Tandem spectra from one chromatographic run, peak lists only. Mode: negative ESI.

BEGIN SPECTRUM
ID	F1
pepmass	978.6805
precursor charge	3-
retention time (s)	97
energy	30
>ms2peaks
202.079 (I=1000)
203.087 (I=774)
444.653 (I=96)
462.322 (I=109)
462.991 (I=82)
479.326 (I=92)
480.001 (I=102)
480.662 (I=225)
481.324 (I=160)
497.660 (I=195)
498.320 (I=291)
498.662 (I=115)
498.990 (I=366)
499.661 (I=205)
END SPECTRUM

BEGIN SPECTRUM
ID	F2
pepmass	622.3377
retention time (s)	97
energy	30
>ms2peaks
99.009 (I=644)
100.012 (I=63)
114.997 (I=30)
140.976 (I=35)
142.973 (I=33)
193.979 (I=32)
195.977 (I=28)
201.068 (I=28)
202.079 (I=1000)
202.102 (I=50)
203.086 (I=534)
296.025 (I=30)
354.986 (I=39)
END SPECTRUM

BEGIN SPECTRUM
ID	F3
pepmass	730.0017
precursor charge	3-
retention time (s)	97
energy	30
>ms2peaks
201.072 (I=57)
202.079 (I=1000)
202.102 (I=56)
203.086 (I=534)
253.218 (I=146)
254.221 (I=76)
281.247 (I=215)
282.251 (I=63)
409.985 (I=51)
437.487 (I=68)
461.997 (I=92)
462.991 (I=65)
463.992 (I=64)
2083.050 (I=50)
END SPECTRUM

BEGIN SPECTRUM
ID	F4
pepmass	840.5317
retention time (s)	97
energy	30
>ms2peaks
142.973 (I=158)
168.043 (I=209)
202.079 (I=228)
224.069 (I=160)
253.217 (I=962)
254.221 (I=147)
255.233 (I=906)
257.228 (I=241)
281.249 (I=743)
283.243 (I=398)
301.217 (I=1000)
327.233 (I=777)
329.249 (I=462)
480.308 (I=141)
END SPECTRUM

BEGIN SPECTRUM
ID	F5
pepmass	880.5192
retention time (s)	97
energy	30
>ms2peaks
92.928 (I=218)
94.925 (I=520)
99.009 (I=101)
101.898 (I=29)
108.903 (I=47)
202.079 (I=1000)
202.102 (I=50)
203.086 (I=410)
324.122 (I=28)
778.159 (I=27)
END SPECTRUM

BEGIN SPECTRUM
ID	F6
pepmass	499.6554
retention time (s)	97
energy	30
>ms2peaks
70.946 (I=37)
72.943 (I=38)
87.973 (I=32)
138.928 (I=29)
142.973 (I=88)
145.188 (I=36)
195.977 (I=55)
202.055 (I=60)
202.079 (I=1000)
202.102 (I=65)
203.086 (I=522)
END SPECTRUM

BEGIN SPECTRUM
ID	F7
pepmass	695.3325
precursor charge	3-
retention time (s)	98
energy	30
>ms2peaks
202.079 (I=1000)
203.086 (I=558)
355.984 (I=478)
356.980 (I=414)
382.485 (I=335)
408.988 (I=355)
409.984 (I=521)
410.983 (I=508)
435.488 (I=466)
436.487 (I=741)
437.485 (I=648)
462.988 (I=637)
463.986 (I=498)
464.986 (I=412)
END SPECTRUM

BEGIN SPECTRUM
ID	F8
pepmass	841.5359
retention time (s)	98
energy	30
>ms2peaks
168.043 (I=141)
202.079 (I=1000)
203.086 (I=488)
253.217 (I=519)
255.233 (I=755)
257.227 (I=151)
281.249 (I=714)
283.241 (I=196)
301.218 (I=599)
302.221 (I=137)
303.233 (I=529)
327.233 (I=357)
328.237 (I=145)
329.249 (I=681)
END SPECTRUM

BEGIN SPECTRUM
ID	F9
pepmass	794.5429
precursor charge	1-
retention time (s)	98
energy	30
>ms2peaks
168.044 (I=41)
202.079 (I=355)
203.085 (I=170)
224.070 (I=32)
253.217 (I=427)
254.220 (I=166)
255.233 (I=328)
256.236 (I=71)
279.232 (I=32)
281.249 (I=1000)
282.252 (I=297)
283.256 (I=52)
480.311 (I=33)
506.328 (I=25)
END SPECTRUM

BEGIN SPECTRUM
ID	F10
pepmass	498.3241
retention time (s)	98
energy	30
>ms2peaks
70.946 (I=55)
72.943 (I=45)
87.973 (I=37)
108.004 (I=31)
114.021 (I=29)
140.976 (I=94)
142.973 (I=62)
144.970 (I=35)
193.979 (I=88)
195.977 (I=104)
202.079 (I=1000)
203.086 (I=555)
248.980 (I=36)
301.981 (I=58)
END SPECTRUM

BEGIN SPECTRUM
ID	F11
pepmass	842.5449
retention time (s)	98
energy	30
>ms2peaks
168.043 (I=166)
202.079 (I=173)
224.069 (I=120)
253.217 (I=271)
255.233 (I=840)
256.236 (I=121)
281.249 (I=767)
282.252 (I=129)
301.217 (I=404)
302.220 (I=120)
303.233 (I=1000)
327.233 (I=215)
329.248 (I=897)
330.252 (I=134)
END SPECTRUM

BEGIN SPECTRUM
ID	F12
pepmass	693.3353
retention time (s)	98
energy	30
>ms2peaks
87.973 (I=49)
89.970 (I=34)
123.950 (I=36)
140.976 (I=61)
142.973 (I=75)
202.055 (I=63)
202.079 (I=1000)
203.086 (I=476)
354.985 (I=78)
355.984 (I=107)
407.988 (I=39)
408.988 (I=86)
409.988 (I=56)
463.991 (I=37)
END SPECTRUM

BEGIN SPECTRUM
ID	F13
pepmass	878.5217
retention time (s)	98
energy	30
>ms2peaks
92.928 (I=1000)
94.925 (I=293)
202.079 (I=978)
203.086 (I=504)
281.250 (I=85)
295.816 (I=28)
498.324 (I=62)
498.985 (I=37)
499.319 (I=35)
499.656 (I=43)
END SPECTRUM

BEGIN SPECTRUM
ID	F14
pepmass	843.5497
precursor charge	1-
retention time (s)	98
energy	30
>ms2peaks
168.043 (I=192)
202.079 (I=911)
203.087 (I=480)
253.217 (I=166)
255.232 (I=690)
256.237 (I=188)
281.248 (I=799)
282.252 (I=177)
301.217 (I=257)
303.232 (I=1000)
304.237 (I=254)
305.249 (I=301)
329.249 (I=810)
330.252 (I=263)
END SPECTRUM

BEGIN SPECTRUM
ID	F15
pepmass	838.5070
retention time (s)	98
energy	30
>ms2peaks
92.928 (I=440)
94.925 (I=369)
140.976 (I=522)
142.973 (I=566)
202.079 (I=617)
253.217 (I=1000)
327.233 (I=463)
462.988 (I=589)
463.987 (I=567)
464.986 (I=490)
489.491 (I=403)
490.488 (I=512)
491.487 (I=423)
517.990 (I=331)
END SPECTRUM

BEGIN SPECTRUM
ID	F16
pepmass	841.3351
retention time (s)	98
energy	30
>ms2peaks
168.043 (I=152)
202.079 (I=1000)
203.086 (I=461)
253.217 (I=713)
254.221 (I=148)
255.233 (I=782)
256.237 (I=154)
281.249 (I=725)
283.242 (I=271)
301.217 (I=741)
303.232 (I=334)
327.233 (I=531)
328.237 (I=164)
329.248 (I=586)
END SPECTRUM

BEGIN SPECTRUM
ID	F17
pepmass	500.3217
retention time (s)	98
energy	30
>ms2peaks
110.847 (I=32)
125.948 (I=40)
138.882 (I=37)
140.976 (I=41)
142.973 (I=66)
195.977 (I=52)
202.079 (I=1000)
203.087 (I=513)
248.977 (I=44)
END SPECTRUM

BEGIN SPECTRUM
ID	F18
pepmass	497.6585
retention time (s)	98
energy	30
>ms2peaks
57.956 (I=30)
61.989 (I=35)
87.973 (I=32)
100.920 (I=29)
140.976 (I=59)
142.973 (I=79)
171.983 (I=62)
193.980 (I=48)
195.977 (I=53)
202.079 (I=1000)
202.102 (I=59)
203.086 (I=490)
216.010 (I=30)
432.781 (I=40)
END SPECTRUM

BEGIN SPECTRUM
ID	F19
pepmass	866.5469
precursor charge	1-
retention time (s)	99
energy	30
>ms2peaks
92.928 (I=76)
94.925 (I=124)
108.902 (I=321)
168.043 (I=79)
202.079 (I=125)
203.086 (I=56)
253.217 (I=59)
279.233 (I=124)
281.248 (I=1000)
282.252 (I=107)
283.243 (I=250)
327.233 (I=458)
328.236 (I=65)
506.326 (I=83)
END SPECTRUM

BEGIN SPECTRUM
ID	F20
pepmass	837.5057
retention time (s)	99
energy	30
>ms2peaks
92.928 (I=209)
140.976 (I=218)
142.973 (I=264)
195.977 (I=179)
202.079 (I=1000)
203.086 (I=607)
253.218 (I=244)
461.994 (I=170)
462.991 (I=326)
463.987 (I=281)
488.491 (I=258)
489.494 (I=248)
490.489 (I=264)
491.487 (I=187)
END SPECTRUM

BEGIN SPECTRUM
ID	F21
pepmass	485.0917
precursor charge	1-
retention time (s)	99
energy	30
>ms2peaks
97.041 (I=43)
113.036 (I=54)
149.036 (I=60)
154.063 (I=44)
155.029 (I=40)
166.062 (I=91)
180.078 (I=131)
194.057 (I=37)
200.050 (I=167)
202.055 (I=66)
202.079 (I=1000)
203.086 (I=465)
224.068 (I=350)
END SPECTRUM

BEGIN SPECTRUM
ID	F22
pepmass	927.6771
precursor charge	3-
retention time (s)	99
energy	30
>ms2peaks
202.079 (I=1000)
203.086 (I=632)
462.989 (I=100)
484.497 (I=73)
498.987 (I=101)
604.997 (I=99)
620.658 (I=91)
1043.261 (I=67)
2133.274 (I=71)
END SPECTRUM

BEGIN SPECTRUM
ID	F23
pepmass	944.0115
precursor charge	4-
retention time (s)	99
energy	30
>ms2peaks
202.079 (I=1000)
203.086 (I=672)
498.990 (I=445)
640.334 (I=404)
640.997 (I=438)
641.663 (I=513)
658.665 (I=492)
660.667 (I=377)
676.331 (I=523)
676.998 (I=492)
693.339 (I=357)
694.001 (I=499)
694.667 (I=777)
696.001 (I=365)
END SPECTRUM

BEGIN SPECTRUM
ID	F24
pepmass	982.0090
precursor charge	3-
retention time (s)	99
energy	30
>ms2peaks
202.079 (I=1000)
203.086 (I=706)
481.321 (I=113)
481.989 (I=152)
482.655 (I=96)
498.326 (I=123)
498.994 (I=249)
499.655 (I=251)
499.985 (I=102)
500.322 (I=320)
500.650 (I=89)
500.988 (I=208)
501.650 (I=95)
695.004 (I=101)
END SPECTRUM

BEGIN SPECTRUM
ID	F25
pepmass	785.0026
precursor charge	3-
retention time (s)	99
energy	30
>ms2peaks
201.072 (I=62)
202.079 (I=1000)
203.086 (I=546)
281.250 (I=76)
417.243 (I=56)
462.991 (I=57)
463.991 (I=62)
491.490 (I=115)
492.490 (I=56)
515.998 (I=71)
516.992 (I=65)
519.976 (I=55)
952.815 (I=54)
2065.572 (I=53)
END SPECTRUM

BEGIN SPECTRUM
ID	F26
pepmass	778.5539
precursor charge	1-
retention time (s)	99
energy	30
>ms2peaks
202.079 (I=370)
203.086 (I=196)
253.217 (I=1000)
254.221 (I=101)
255.234 (I=45)
267.234 (I=49)
277.218 (I=34)
279.233 (I=226)
280.238 (I=32)
281.249 (I=259)
282.252 (I=38)
474.335 (I=38)
492.346 (I=73)
728.558 (I=73)
END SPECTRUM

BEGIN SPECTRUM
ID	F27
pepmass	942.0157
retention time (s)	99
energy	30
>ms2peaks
108.902 (I=98)
110.899 (I=94)
135.945 (I=131)
184.939 (I=83)
202.079 (I=1000)
203.086 (I=488)
497.665 (I=69)
498.990 (I=74)
515.323 (I=143)
550.662 (I=105)
551.327 (I=162)
551.996 (I=124)
567.666 (I=78)
604.327 (I=60)
END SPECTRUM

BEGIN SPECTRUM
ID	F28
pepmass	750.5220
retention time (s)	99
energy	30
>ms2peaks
139.979 (I=21)
142.974 (I=26)
202.079 (I=580)
202.102 (I=35)
203.086 (I=276)
251.203 (I=65)
253.187 (I=23)
253.217 (I=1000)
254.220 (I=84)
301.219 (I=36)
303.234 (I=41)
446.307 (I=48)
464.313 (I=98)
700.527 (I=21)
END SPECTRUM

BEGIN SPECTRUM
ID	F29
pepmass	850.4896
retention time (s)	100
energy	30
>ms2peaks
92.928 (I=1000)
94.925 (I=50)
202.079 (I=106)
203.086 (I=48)
253.216 (I=27)
281.248 (I=69)
327.232 (I=40)
479.986 (I=21)
480.656 (I=20)
481.323 (I=25)
497.658 (I=36)
498.324 (I=31)
498.988 (I=58)
499.658 (I=34)
END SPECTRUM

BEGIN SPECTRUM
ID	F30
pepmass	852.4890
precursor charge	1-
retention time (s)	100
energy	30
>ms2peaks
92.928 (I=978)
94.925 (I=1000)
108.902 (I=87)
202.079 (I=920)
202.102 (I=49)
203.086 (I=492)
267.233 (I=46)
281.247 (I=65)
283.243 (I=172)
327.233 (I=347)
328.236 (I=59)
329.250 (I=106)
492.348 (I=144)
498.321 (I=42)
END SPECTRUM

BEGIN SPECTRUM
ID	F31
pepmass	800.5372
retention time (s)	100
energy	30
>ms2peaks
140.977 (I=102)
202.079 (I=1000)
202.101 (I=66)
203.086 (I=522)
257.229 (I=117)
281.249 (I=66)
301.217 (I=689)
302.221 (I=89)
303.232 (I=494)
304.238 (I=72)
462.988 (I=65)
464.315 (I=136)
466.330 (I=149)
489.493 (I=87)
END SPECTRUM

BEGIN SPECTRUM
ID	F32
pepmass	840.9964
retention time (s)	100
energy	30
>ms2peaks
168.043 (I=237)
202.079 (I=1000)
203.086 (I=480)
253.218 (I=887)
254.222 (I=147)
255.233 (I=799)
257.228 (I=164)
281.249 (I=785)
283.243 (I=390)
301.217 (I=870)
302.221 (I=164)
327.232 (I=714)
328.237 (I=162)
329.249 (I=426)
END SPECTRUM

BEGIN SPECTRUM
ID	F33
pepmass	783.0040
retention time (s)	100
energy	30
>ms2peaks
140.976 (I=131)
142.973 (I=98)
202.079 (I=302)
203.086 (I=152)
241.217 (I=156)
253.217 (I=324)
254.220 (I=142)
255.233 (I=396)
267.233 (I=161)
281.249 (I=1000)
282.252 (I=272)
435.489 (I=108)
461.991 (I=93)
462.988 (I=123)
END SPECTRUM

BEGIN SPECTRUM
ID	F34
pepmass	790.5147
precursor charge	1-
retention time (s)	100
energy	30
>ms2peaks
168.044 (I=60)
202.079 (I=1000)
203.086 (I=439)
224.069 (I=77)
227.202 (I=59)
251.201 (I=224)
253.217 (I=514)
254.220 (I=61)
255.234 (I=244)
277.217 (I=359)
279.233 (I=583)
281.248 (I=271)
301.219 (I=69)
303.235 (I=93)
END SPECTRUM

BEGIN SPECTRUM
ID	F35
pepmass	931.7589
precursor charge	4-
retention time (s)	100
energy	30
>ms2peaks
202.079 (I=1000)
203.086 (I=823)
587.990 (I=152)
605.003 (I=233)
605.664 (I=144)
606.328 (I=138)
624.664 (I=141)
641.003 (I=236)
641.664 (I=145)
642.331 (I=195)
642.999 (I=207)
659.336 (I=139)
660.662 (I=176)
695.336 (I=183)
END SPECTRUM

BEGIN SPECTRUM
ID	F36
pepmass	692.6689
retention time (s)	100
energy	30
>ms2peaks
87.973 (I=40)
140.976 (I=85)
142.973 (I=75)
201.072 (I=40)
202.079 (I=1000)
202.102 (I=67)
203.086 (I=467)
353.987 (I=51)
354.986 (I=111)
355.984 (I=70)
356.984 (I=46)
407.987 (I=46)
408.987 (I=37)
435.487 (I=36)
END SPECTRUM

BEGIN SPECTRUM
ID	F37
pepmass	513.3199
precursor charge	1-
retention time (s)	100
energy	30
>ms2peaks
57.035 (I=58)
61.988 (I=102)
72.943 (I=43)
96.960 (I=43)
140.976 (I=124)
142.974 (I=46)
179.035 (I=297)
193.978 (I=69)
202.079 (I=1000)
202.102 (I=62)
203.086 (I=522)
240.136 (I=47)
299.986 (I=44)
339.166 (I=132)
END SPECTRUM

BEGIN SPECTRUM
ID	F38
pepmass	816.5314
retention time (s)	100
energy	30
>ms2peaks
168.044 (I=114)
202.079 (I=551)
203.086 (I=264)
253.218 (I=261)
255.233 (I=595)
277.217 (I=809)
279.233 (I=151)
281.249 (I=575)
301.218 (I=317)
302.222 (I=134)
303.233 (I=1000)
304.237 (I=151)
305.249 (I=237)
480.306 (I=103)
END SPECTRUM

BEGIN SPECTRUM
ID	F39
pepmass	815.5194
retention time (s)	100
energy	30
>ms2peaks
168.043 (I=178)
202.079 (I=959)
203.086 (I=513)
224.069 (I=164)
253.218 (I=277)
255.233 (I=835)
257.227 (I=223)
277.217 (I=686)
281.249 (I=512)
301.217 (I=1000)
302.220 (I=240)
303.233 (I=996)
305.248 (I=203)
480.309 (I=141)
END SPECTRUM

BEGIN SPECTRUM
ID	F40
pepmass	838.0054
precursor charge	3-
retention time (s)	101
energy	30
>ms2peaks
202.079 (I=783)
203.086 (I=499)
253.217 (I=1000)
327.232 (I=721)
409.318 (I=413)
409.985 (I=593)
410.652 (I=468)
426.988 (I=406)
427.652 (I=568)
428.317 (I=629)
428.983 (I=424)
489.491 (I=413)
515.990 (I=425)
517.989 (I=449)
END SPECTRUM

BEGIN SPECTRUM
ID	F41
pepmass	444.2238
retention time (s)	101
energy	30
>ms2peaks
55.019 (I=30)
80.076 (I=23)
99.009 (I=721)
132.897 (I=26)
140.976 (I=35)
143.082 (I=29)
179.856 (I=29)
198.067 (I=27)
202.079 (I=1000)
202.102 (I=52)
203.087 (I=465)
265.831 (I=27)
END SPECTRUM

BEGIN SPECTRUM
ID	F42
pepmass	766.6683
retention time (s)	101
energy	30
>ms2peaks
168.044 (I=62)
202.079 (I=667)
203.086 (I=289)
253.218 (I=1000)
254.221 (I=137)
255.233 (I=365)
256.237 (I=49)
267.234 (I=68)
277.219 (I=103)
281.247 (I=186)
303.233 (I=84)
305.250 (I=46)
462.991 (I=43)
716.531 (I=44)
END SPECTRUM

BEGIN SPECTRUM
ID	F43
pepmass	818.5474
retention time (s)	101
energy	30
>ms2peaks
168.043 (I=59)
202.079 (I=53)
253.218 (I=59)
255.233 (I=137)
277.217 (I=176)
278.221 (I=51)
279.233 (I=1000)
280.236 (I=105)
281.249 (I=588)
282.252 (I=78)
303.233 (I=140)
304.236 (I=52)
305.249 (I=184)
506.325 (I=46)
END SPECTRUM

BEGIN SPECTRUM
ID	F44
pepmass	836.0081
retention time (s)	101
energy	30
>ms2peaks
92.928 (I=215)
140.976 (I=166)
142.973 (I=159)
202.079 (I=1000)
203.086 (I=467)
241.012 (I=151)
255.233 (I=149)
281.250 (I=219)
283.265 (I=159)
460.993 (I=109)
462.989 (I=199)
488.494 (I=115)
489.491 (I=141)
490.491 (I=121)
END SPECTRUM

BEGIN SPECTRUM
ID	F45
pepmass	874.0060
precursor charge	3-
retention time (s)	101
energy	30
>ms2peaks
202.079 (I=1000)
203.086 (I=647)
409.989 (I=103)
426.993 (I=137)
427.650 (I=112)
428.314 (I=266)
445.323 (I=80)
445.986 (I=105)
446.654 (I=125)
447.316 (I=74)
462.992 (I=69)
463.659 (I=93)
570.988 (I=73)
597.979 (I=69)
END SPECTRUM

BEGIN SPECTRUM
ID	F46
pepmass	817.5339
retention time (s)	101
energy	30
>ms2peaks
168.043 (I=95)
202.079 (I=479)
203.086 (I=228)
224.070 (I=93)
253.218 (I=131)
255.233 (I=387)
277.217 (I=504)
278.220 (I=130)
279.233 (I=1000)
281.249 (I=789)
301.217 (I=96)
303.233 (I=469)
304.237 (I=132)
305.249 (I=262)
END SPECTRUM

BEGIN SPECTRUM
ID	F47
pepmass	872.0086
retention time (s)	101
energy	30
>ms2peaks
92.928 (I=170)
110.900 (I=100)
112.897 (I=112)
140.976 (I=68)
202.079 (I=1000)
203.086 (I=522)
281.250 (I=125)
282.253 (I=87)
283.264 (I=83)
329.249 (I=161)
330.253 (I=115)
407.991 (I=56)
489.491 (I=70)
516.995 (I=56)
END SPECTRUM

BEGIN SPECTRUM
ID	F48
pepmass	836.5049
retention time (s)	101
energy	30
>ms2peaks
92.928 (I=255)
140.976 (I=158)
142.974 (I=122)
202.079 (I=1000)
203.086 (I=502)
241.013 (I=104)
281.248 (I=150)
283.263 (I=150)
461.992 (I=122)
462.990 (I=176)
488.493 (I=167)
489.491 (I=119)
490.487 (I=147)
515.995 (I=116)
END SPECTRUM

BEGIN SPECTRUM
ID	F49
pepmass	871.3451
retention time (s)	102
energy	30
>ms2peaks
92.928 (I=320)
110.899 (I=647)
112.896 (I=331)
140.976 (I=114)
168.043 (I=121)
202.079 (I=349)
203.086 (I=168)
281.249 (I=969)
282.252 (I=385)
283.265 (I=400)
327.233 (I=124)
329.249 (I=1000)
330.252 (I=351)
331.261 (I=120)
END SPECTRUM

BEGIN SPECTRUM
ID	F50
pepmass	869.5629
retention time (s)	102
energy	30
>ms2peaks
108.902 (I=177)
110.899 (I=402)
168.044 (I=102)
202.079 (I=867)
203.087 (I=451)
253.219 (I=69)
281.249 (I=1000)
282.252 (I=269)
283.270 (I=143)
327.234 (I=172)
328.237 (I=73)
329.249 (I=651)
330.251 (I=186)
506.325 (I=64)
END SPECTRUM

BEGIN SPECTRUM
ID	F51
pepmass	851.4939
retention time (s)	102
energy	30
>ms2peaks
92.928 (I=1000)
94.925 (I=349)
108.902 (I=25)
202.079 (I=485)
202.102 (I=29)
203.086 (I=228)
253.218 (I=28)
281.248 (I=57)
283.244 (I=41)
327.234 (I=51)
329.251 (I=21)
498.988 (I=33)
499.655 (I=30)
500.994 (I=29)
END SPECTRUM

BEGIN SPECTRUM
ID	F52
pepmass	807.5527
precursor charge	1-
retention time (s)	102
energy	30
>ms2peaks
92.928 (I=44)
152.997 (I=51)
202.079 (I=482)
203.086 (I=239)
241.012 (I=96)
253.218 (I=131)
255.233 (I=123)
267.233 (I=652)
268.237 (I=125)
269.248 (I=45)
279.233 (I=141)
281.249 (I=1000)
282.252 (I=221)
283.263 (I=42)
END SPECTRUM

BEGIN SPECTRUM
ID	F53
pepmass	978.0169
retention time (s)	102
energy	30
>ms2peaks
202.079 (I=1000)
203.086 (I=523)
425.656 (I=235)
426.321 (I=374)
426.987 (I=405)
427.651 (I=312)
428.319 (I=239)
443.325 (I=231)
443.990 (I=198)
444.654 (I=303)
445.320 (I=232)
461.660 (I=190)
462.323 (I=231)
462.987 (I=154)
END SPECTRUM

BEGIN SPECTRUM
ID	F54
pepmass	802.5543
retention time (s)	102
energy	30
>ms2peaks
202.079 (I=1000)
203.086 (I=576)
259.244 (I=68)
277.218 (I=258)
279.232 (I=171)
281.250 (I=79)
301.217 (I=271)
302.222 (I=114)
303.233 (I=996)
304.236 (I=157)
305.249 (I=113)
462.990 (I=72)
466.332 (I=199)
752.556 (I=74)
END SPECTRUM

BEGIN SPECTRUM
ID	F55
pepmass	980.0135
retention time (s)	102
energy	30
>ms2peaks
201.070 (I=37)
202.079 (I=1000)
203.086 (I=431)
409.986 (I=43)
410.651 (I=72)
426.323 (I=99)
426.990 (I=113)
427.656 (I=125)
428.318 (I=93)
428.986 (I=75)
444.658 (I=64)
445.322 (I=43)
446.654 (I=46)
769.758 (I=34)
END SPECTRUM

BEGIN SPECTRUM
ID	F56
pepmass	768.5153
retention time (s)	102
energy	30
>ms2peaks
168.044 (I=63)
202.079 (I=464)
203.086 (I=217)
227.202 (I=63)
253.217 (I=1000)
254.220 (I=323)
255.233 (I=460)
256.236 (I=136)
267.233 (I=33)
279.233 (I=239)
281.249 (I=265)
282.253 (I=50)
480.308 (I=41)
481.310 (I=32)
END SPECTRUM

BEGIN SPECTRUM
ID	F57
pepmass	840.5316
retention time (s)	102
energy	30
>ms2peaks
94.925 (I=166)
108.902 (I=151)
168.043 (I=196)
202.079 (I=253)
224.069 (I=149)
253.217 (I=664)
255.233 (I=861)
257.228 (I=207)
281.249 (I=828)
283.243 (I=397)
301.217 (I=1000)
327.233 (I=751)
329.249 (I=247)
480.310 (I=156)
END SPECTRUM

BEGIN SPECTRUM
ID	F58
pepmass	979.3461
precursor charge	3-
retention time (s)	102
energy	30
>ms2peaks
202.079 (I=1000)
203.087 (I=847)
462.988 (I=113)
479.991 (I=178)
480.660 (I=194)
481.323 (I=106)
481.991 (I=139)
497.657 (I=410)
498.327 (I=392)
498.989 (I=305)
499.653 (I=478)
500.325 (I=102)
515.328 (I=96)
515.993 (I=127)
END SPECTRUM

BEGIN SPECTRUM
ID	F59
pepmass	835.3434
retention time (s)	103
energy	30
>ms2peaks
92.928 (I=142)
140.976 (I=135)
142.974 (I=93)
152.996 (I=181)
202.079 (I=1000)
203.086 (I=547)
241.013 (I=112)
255.234 (I=112)
281.249 (I=181)
283.264 (I=221)
460.994 (I=84)
461.992 (I=81)
488.495 (I=96)
489.492 (I=110)
END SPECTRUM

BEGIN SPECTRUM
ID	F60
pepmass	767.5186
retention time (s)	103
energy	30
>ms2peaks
168.043 (I=43)
202.079 (I=217)
203.086 (I=98)
224.069 (I=34)
227.201 (I=65)
253.217 (I=1000)
254.221 (I=244)
255.233 (I=388)
256.237 (I=97)
279.233 (I=71)
281.249 (I=175)
282.252 (I=38)
480.309 (I=42)
716.525 (I=35)
END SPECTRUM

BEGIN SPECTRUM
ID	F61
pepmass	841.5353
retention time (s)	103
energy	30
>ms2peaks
168.043 (I=218)
224.070 (I=178)
253.217 (I=464)
255.233 (I=1000)
256.236 (I=153)
257.227 (I=200)
281.249 (I=966)
283.241 (I=289)
301.217 (I=876)
302.221 (I=201)
303.233 (I=727)
327.233 (I=576)
328.237 (I=176)
329.249 (I=549)
END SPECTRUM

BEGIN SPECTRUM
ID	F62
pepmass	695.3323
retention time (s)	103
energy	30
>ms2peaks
87.973 (I=78)
140.976 (I=120)
142.973 (I=82)
202.055 (I=48)
202.079 (I=1000)
203.086 (I=532)
354.984 (I=102)
355.984 (I=129)
356.983 (I=162)
357.982 (I=86)
407.993 (I=49)
408.985 (I=50)
409.985 (I=94)
410.984 (I=56)
END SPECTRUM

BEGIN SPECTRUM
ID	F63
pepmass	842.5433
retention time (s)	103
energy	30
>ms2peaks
168.043 (I=158)
202.079 (I=288)
203.086 (I=129)
224.069 (I=142)
253.217 (I=193)
255.233 (I=747)
281.249 (I=803)
282.252 (I=146)
301.217 (I=483)
302.221 (I=131)
303.233 (I=1000)
304.236 (I=122)
327.233 (I=251)
329.248 (I=549)
END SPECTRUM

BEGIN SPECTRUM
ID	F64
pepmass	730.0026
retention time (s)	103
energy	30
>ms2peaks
87.973 (I=57)
123.951 (I=46)
140.976 (I=83)
142.974 (I=57)
202.055 (I=73)
202.079 (I=1000)
202.102 (I=65)
203.086 (I=539)
253.217 (I=236)
254.221 (I=85)
255.234 (I=92)
267.233 (I=186)
281.248 (I=331)
409.982 (I=48)
END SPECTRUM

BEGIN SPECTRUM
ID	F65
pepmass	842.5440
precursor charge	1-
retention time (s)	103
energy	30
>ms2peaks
168.043 (I=166)
202.079 (I=234)
255.233 (I=584)
256.237 (I=158)
281.249 (I=790)
282.252 (I=187)
301.217 (I=323)
302.220 (I=127)
303.233 (I=1000)
304.236 (I=253)
305.248 (I=301)
327.233 (I=124)
329.248 (I=557)
330.252 (I=169)
END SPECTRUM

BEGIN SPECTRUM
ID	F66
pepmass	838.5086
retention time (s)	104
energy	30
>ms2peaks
92.928 (I=307)
94.925 (I=207)
108.902 (I=146)
140.976 (I=153)
142.973 (I=153)
202.079 (I=1000)
203.086 (I=558)
253.218 (I=668)
327.232 (I=257)
462.989 (I=157)
463.987 (I=157)
464.989 (I=140)
490.487 (I=148)
491.490 (I=159)
END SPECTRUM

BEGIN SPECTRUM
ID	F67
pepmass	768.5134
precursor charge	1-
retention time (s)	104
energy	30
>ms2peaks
168.043 (I=73)
202.079 (I=407)
203.086 (I=193)
224.070 (I=43)
227.202 (I=72)
253.217 (I=1000)
254.221 (I=391)
255.233 (I=499)
256.236 (I=165)
279.233 (I=164)
280.237 (I=35)
281.249 (I=713)
282.251 (I=97)
480.312 (I=42)
END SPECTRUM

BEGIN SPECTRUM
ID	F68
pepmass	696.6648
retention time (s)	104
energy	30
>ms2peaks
87.973 (I=67)
89.970 (I=60)
140.976 (I=84)
142.973 (I=84)
202.055 (I=67)
202.079 (I=1000)
203.086 (I=482)
355.984 (I=88)
356.981 (I=156)
357.984 (I=73)
410.981 (I=81)
411.986 (I=57)
437.483 (I=53)
438.484 (I=56)
END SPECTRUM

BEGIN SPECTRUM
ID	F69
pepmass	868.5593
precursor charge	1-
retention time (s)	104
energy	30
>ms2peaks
108.902 (I=382)
110.899 (I=536)
168.043 (I=73)
202.079 (I=109)
253.217 (I=108)
279.233 (I=79)
281.249 (I=1000)
282.252 (I=166)
283.244 (I=89)
327.233 (I=213)
328.237 (I=68)
329.249 (I=573)
330.252 (I=73)
506.325 (I=61)
END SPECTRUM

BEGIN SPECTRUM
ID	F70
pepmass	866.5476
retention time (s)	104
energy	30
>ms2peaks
92.928 (I=80)
94.925 (I=139)
108.902 (I=1000)
110.900 (I=82)
202.079 (I=899)
203.086 (I=464)
253.218 (I=154)
279.233 (I=254)
281.249 (I=939)
282.253 (I=98)
283.243 (I=209)
327.234 (I=430)
329.250 (I=70)
506.326 (I=91)
END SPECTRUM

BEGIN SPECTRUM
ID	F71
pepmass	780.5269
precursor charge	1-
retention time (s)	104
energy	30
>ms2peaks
168.043 (I=68)
202.079 (I=493)
203.086 (I=231)
241.218 (I=192)
253.217 (I=1000)
254.221 (I=277)
255.233 (I=429)
267.233 (I=793)
268.236 (I=111)
269.248 (I=86)
279.232 (I=123)
281.248 (I=902)
282.251 (I=143)
730.566 (I=85)
END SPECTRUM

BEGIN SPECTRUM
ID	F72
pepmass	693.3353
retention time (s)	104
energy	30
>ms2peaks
140.976 (I=90)
142.973 (I=71)
202.079 (I=1000)
202.102 (I=57)
203.086 (I=474)
255.234 (I=44)
301.982 (I=43)
353.988 (I=63)
354.985 (I=119)
355.983 (I=63)
356.983 (I=76)
407.988 (I=46)
408.985 (I=67)
436.486 (I=59)
END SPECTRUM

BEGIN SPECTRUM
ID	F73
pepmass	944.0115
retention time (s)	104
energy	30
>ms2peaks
202.079 (I=1000)
203.086 (I=549)
498.321 (I=160)
515.325 (I=178)
515.994 (I=164)
516.661 (I=177)
517.323 (I=176)
517.985 (I=157)
533.660 (I=126)
551.328 (I=148)
551.997 (I=205)
552.661 (I=340)
553.323 (I=161)
587.995 (I=160)
END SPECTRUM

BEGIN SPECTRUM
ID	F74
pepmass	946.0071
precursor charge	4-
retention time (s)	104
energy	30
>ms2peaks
202.079 (I=1000)
203.087 (I=831)
623.999 (I=298)
641.669 (I=219)
642.329 (I=314)
659.995 (I=346)
660.659 (I=317)
677.670 (I=231)
679.005 (I=219)
694.007 (I=227)
694.675 (I=232)
695.996 (I=344)
696.663 (I=410)
697.657 (I=213)
END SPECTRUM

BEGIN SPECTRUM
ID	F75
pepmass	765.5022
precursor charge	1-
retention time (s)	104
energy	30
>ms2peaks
168.043 (I=36)
202.079 (I=75)
203.086 (I=38)
224.070 (I=20)
227.202 (I=50)
251.202 (I=33)
253.217 (I=1000)
254.221 (I=92)
255.233 (I=264)
281.249 (I=115)
303.233 (I=11)
478.293 (I=20)
480.308 (I=30)
716.522 (I=37)
END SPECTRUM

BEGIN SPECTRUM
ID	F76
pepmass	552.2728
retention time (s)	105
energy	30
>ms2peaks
78.959 (I=33)
79.101 (I=32)
140.012 (I=123)
142.973 (I=49)
195.975 (I=33)
196.038 (I=116)
202.079 (I=1000)
203.086 (I=575)
242.044 (I=81)
283.243 (I=233)
301.983 (I=37)
302.850 (I=37)
327.233 (I=219)
372.449 (I=34)
END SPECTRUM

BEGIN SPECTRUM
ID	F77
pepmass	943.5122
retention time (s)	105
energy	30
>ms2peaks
135.946 (I=129)
202.079 (I=1000)
203.086 (I=407)
497.659 (I=141)
498.991 (I=120)
515.995 (I=126)
534.994 (I=118)
550.659 (I=149)
551.329 (I=261)
551.995 (I=163)
552.655 (I=144)
553.328 (I=118)
586.664 (I=144)
587.326 (I=117)
END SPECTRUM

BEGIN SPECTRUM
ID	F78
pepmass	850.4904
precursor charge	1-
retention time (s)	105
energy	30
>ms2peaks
92.928 (I=1000)
94.925 (I=78)
202.079 (I=60)
203.086 (I=28)
253.217 (I=23)
281.249 (I=55)
282.253 (I=13)
327.234 (I=22)
481.326 (I=14)
497.661 (I=16)
498.324 (I=26)
498.992 (I=28)
499.656 (I=19)
500.325 (I=14)
END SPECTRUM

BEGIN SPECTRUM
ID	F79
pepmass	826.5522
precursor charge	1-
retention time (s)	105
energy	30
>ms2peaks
92.928 (I=211)
94.925 (I=1000)
108.903 (I=105)
202.079 (I=915)
203.086 (I=465)
257.229 (I=109)
283.241 (I=161)
301.217 (I=486)
303.233 (I=95)
327.232 (I=285)
329.249 (I=149)
466.331 (I=91)
492.345 (I=115)
776.564 (I=71)
END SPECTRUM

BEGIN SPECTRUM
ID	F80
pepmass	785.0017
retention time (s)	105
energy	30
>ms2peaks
140.976 (I=47)
142.974 (I=38)
202.079 (I=1000)
203.086 (I=482)
269.247 (I=36)
281.250 (I=75)
282.253 (I=40)
354.987 (I=33)
356.981 (I=36)
409.983 (I=41)
435.489 (I=38)
436.485 (I=38)
462.990 (I=55)
463.987 (I=44)
END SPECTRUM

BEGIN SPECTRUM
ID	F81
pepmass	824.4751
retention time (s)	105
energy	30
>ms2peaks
92.928 (I=1000)
94.925 (I=259)
168.044 (I=36)
202.079 (I=703)
202.102 (I=41)
203.086 (I=335)
253.217 (I=44)
281.249 (I=999)
282.252 (I=748)
282.291 (I=38)
283.256 (I=145)
301.219 (I=49)
327.234 (I=64)
771.563 (I=32)
END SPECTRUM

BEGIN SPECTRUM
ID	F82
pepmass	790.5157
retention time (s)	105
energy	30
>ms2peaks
168.043 (I=92)
202.079 (I=84)
224.069 (I=64)
251.202 (I=171)
253.217 (I=785)
254.221 (I=88)
255.233 (I=342)
277.217 (I=668)
278.221 (I=91)
279.233 (I=1000)
280.236 (I=103)
281.249 (I=227)
301.217 (I=59)
740.524 (I=63)
END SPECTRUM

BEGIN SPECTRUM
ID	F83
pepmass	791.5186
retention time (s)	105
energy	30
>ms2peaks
168.043 (I=43)
202.079 (I=70)
203.086 (I=35)
224.070 (I=32)
253.217 (I=1000)
255.233 (I=81)
277.217 (I=63)
278.221 (I=17)
279.233 (I=233)
280.236 (I=28)
281.249 (I=725)
478.295 (I=28)
506.325 (I=41)
742.540 (I=60)
END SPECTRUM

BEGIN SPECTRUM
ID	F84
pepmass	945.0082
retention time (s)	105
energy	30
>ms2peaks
202.079 (I=1000)
203.087 (I=460)
498.992 (I=141)
515.992 (I=186)
516.658 (I=248)
517.319 (I=180)
517.987 (I=192)
551.334 (I=138)
551.994 (I=148)
552.659 (I=258)
553.328 (I=251)
553.990 (I=148)
587.993 (I=165)
588.660 (I=151)
END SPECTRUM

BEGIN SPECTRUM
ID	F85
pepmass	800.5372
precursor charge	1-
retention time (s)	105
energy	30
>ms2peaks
140.976 (I=53)
202.079 (I=1000)
203.086 (I=471)
253.218 (I=77)
257.227 (I=197)
281.250 (I=82)
301.217 (I=913)
301.258 (I=55)
302.221 (I=146)
303.233 (I=252)
448.320 (I=65)
461.992 (I=47)
466.332 (I=207)
750.546 (I=63)
END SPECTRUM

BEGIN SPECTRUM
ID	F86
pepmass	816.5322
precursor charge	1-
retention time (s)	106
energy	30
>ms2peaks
168.043 (I=92)
202.079 (I=114)
253.217 (I=200)
255.233 (I=591)
256.236 (I=101)
277.217 (I=502)
279.233 (I=94)
281.249 (I=326)
301.217 (I=284)
302.221 (I=104)
303.233 (I=1000)
304.237 (I=146)
305.249 (I=135)
480.309 (I=103)
END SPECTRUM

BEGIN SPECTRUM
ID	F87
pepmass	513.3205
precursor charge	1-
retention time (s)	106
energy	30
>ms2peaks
202.079 (I=1000)
202.102 (I=54)
202.977 (I=30)
203.086 (I=467)
END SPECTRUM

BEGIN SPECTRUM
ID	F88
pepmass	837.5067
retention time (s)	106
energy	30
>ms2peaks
92.928 (I=345)
94.925 (I=138)
108.902 (I=147)
140.976 (I=186)
142.973 (I=163)
202.079 (I=1000)
203.086 (I=500)
253.217 (I=367)
327.233 (I=166)
436.487 (I=135)
462.987 (I=212)
464.986 (I=139)
489.493 (I=203)
490.491 (I=159)
END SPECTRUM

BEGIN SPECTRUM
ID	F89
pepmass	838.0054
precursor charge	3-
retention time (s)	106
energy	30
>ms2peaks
202.079 (I=487)
203.086 (I=365)
253.217 (I=1000)
283.242 (I=231)
327.233 (I=662)
409.319 (I=254)
409.984 (I=312)
410.651 (I=196)
426.988 (I=264)
427.653 (I=289)
428.319 (I=389)
515.991 (I=268)
517.987 (I=221)
788.523 (I=383)
END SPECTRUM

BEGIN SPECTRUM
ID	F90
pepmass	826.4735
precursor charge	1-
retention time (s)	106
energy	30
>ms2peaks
92.928 (I=412)
94.925 (I=988)
108.902 (I=92)
202.079 (I=1000)
203.086 (I=498)
253.218 (I=66)
281.250 (I=66)
283.243 (I=135)
301.217 (I=391)
303.234 (I=100)
327.232 (I=218)
329.249 (I=121)
466.332 (I=80)
492.346 (I=84)
END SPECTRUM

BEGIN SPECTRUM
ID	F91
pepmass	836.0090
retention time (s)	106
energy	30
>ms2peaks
92.928 (I=985)
140.976 (I=583)
142.973 (I=426)
152.996 (I=319)
202.079 (I=1000)
203.086 (I=447)
281.249 (I=404)
283.264 (I=338)
460.993 (I=408)
461.990 (I=555)
462.989 (I=625)
488.492 (I=532)
489.491 (I=515)
490.490 (I=367)
END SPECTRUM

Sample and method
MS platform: Thermo Orbitrap Exploris 120
Preparation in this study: Cells scraped in cold 80% methanol, sonicated, dried under nitrogen, reconstituted; HILIC (BEH Amide) negative-mode Orbitrap Exploris 120, m/z 70-1050, MS2 HCD; pooled QC injected every 10 runs.
Run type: pooled QC
This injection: chromatography: HILIC; ACQUITY UPLC BEH Amide (150 x 2.1 mm, 1.7 μm); material: Tumor cells
Project: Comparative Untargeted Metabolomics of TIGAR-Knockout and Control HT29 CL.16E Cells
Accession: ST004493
